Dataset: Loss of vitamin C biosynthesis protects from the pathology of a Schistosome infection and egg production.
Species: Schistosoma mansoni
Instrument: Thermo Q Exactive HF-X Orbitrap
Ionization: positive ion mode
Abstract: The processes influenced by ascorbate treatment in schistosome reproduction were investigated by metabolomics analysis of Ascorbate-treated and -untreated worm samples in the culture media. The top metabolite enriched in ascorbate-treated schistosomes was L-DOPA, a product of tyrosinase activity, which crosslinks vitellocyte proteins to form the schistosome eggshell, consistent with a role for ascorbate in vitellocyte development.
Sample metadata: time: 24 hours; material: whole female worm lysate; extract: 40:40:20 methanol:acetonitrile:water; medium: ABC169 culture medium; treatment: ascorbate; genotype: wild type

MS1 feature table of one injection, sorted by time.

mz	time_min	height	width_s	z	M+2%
89.071	6.57	9.3e4	18	-	-
260.052	6.57	6.5e4	10	-	-
116.069	6.59	9.9e5	6	-	-
167.048	6.59	8.4e5	10	-	-
206.077	6.59	6.0e5	18	-	-
222.054	6.59	5.9e5	17	-	-
97.076	6.59	4.8e5	19	-	-
166.051	6.59	4.7e5	16	1	-
199.038	6.59	2.6e5	17	-	-
182.031	6.59	2.4e5	22	-	-
112.112	6.59	1.6e5	6	-	-
120.966	6.59	1.5e5	7	-	-
124.024	6.59	1.4e5	15	-	-
202.180	6.59	1.2e5	10	-	-
139.017	6.59	1.2e5	10	-	-
177.134	6.59	1.1e5	10	-	-
184.062	6.59	4.9e4	11	-	-
104.992	6.61	8.4e5	15	-	-
204.995	6.61	7.9e5	15	-	-
103.039	6.61	9.9e4	14	-	-
117.102	6.61	5.9e4	11	-	-
118.098	6.61	5.9e4	13	-	-
140.002	6.63	6.6e5	16	-	-
112.895	6.63	3.2e5	37	-	-
203.052	6.63	2.1e5	9	-	-
163.109	6.63	9.9e4	10	-	-
169.133	6.63	7.7e4	11	-	-
116.400	6.63	7.6e4	11	-	-
302.080	6.63	6.9e4	7	-	-
116.073	6.65	9.9e5	5	-	-
162.116	6.65	5.2e5	6	-	-
79.990	6.65	4.6e5	31	-	-
206.991	6.65	4.0e5	13	-	-
183.061	6.65	3.9e5	14	-	-
199.001	6.65	3.4e5	19	-	-
102.091	6.65	2.9e5	29	-	-
162.150	6.65	2.8e5	11	-	-
242.018	6.65	2.4e5	10	-	-
310.175	6.65	2.2e5	10	-	-
74.108	6.65	1.1e5	7	-	-
152.047	6.65	1.1e5	10	-	-
136.940	6.65	9.3e4	9	-	-
327.079	6.65	7.4e4	8	-	-
225.071	6.65	7.0e4	11	-	-
414.320	6.65	6.0e4	10	-	-
70.076	6.65	5.4e4	10	-	-
448.117	6.65	5.3e4	8	-	-
89.505	6.65	3.9e4	9	-	-
95.049	6.67	1.1e6	10	1	-
176.139	6.67	9.4e5	27	-	-
226.044	6.67	3.9e5	10	-	-
182.076	6.67	3.4e5	11	1	-
182.126	6.67	3.1e5	10	-	-
105.042	6.67	2.9e5	25	-	-
182.035	6.67	2.3e5	11	-	-
160.133	6.67	2.0e5	11	-	-
305.097	6.67	1.8e5	11	-	-
162.118	6.67	1.5e5	10	-	-
186.123	6.67	1.5e5	19	-	-
195.031	6.67	1.4e5	13	-	-
182.073	6.67	1.1e5	8	-	-
137.059	6.67	1.1e5	6	-	-
264.071	6.67	9.6e4	9	-	-
220.117	6.67	9.4e4	13	-	-
182.094	6.67	8.1e4	5	-	-
182.098	6.67	7.2e4	11	-	-
419.212	6.67	6.9e4	7	-	-
164.128	6.67	5.8e4	14	-	-
286.052	6.67	5.8e4	6	-	-
139.122	6.67	5.5e4	9	-	-
147.044	6.69	1.5e6	8	1	-
118.065	6.69	6.3e5	11	-	-
121.065	6.69	3.3e5	7	-	-
280.048	6.69	1.5e5	10	-	-
200.996	6.69	1.5e5	14	-	-
118.091	6.69	1.3e5	17	-	-
173.091	6.69	1.1e5	29	-	-
172.152	6.69	1.0e5	16	-	-
299.977	6.69	7.6e4	9	-	-
182.061	6.69	7.1e4	8	-	-
105.070	6.69	6.8e4	8	-	-
185.058	6.69	6.7e4	8	-	-
262.980	6.69	6.4e4	11	-	-
423.082	6.69	6.4e4	7	-	-
252.049	6.69	5.8e4	11	-	-
144.101	6.71	1.8e5	16	-	-
182.088	6.71	1.4e5	9	-	-
129.102	6.71	1.2e5	19	-	-
266.075	6.71	1.1e5	9	-	-
252.048	6.71	1.0e5	15	-	-
223.107	6.71	9.8e4	7	-	-
228.097	6.71	9.0e4	6	-	-
139.988	6.71	6.2e4	13	-	-
139.050	6.73	1.1e6	6	-	-
182.085	6.73	5.8e5	9	-	-
118.089	6.73	4.8e5	11	-	-
182.084	6.73	4.7e5	11	-	-
182.087	6.73	3.6e5	9	-	-
103.054	6.73	3.1e5	9	-	-
107.049	6.73	1.6e5	11	-	-
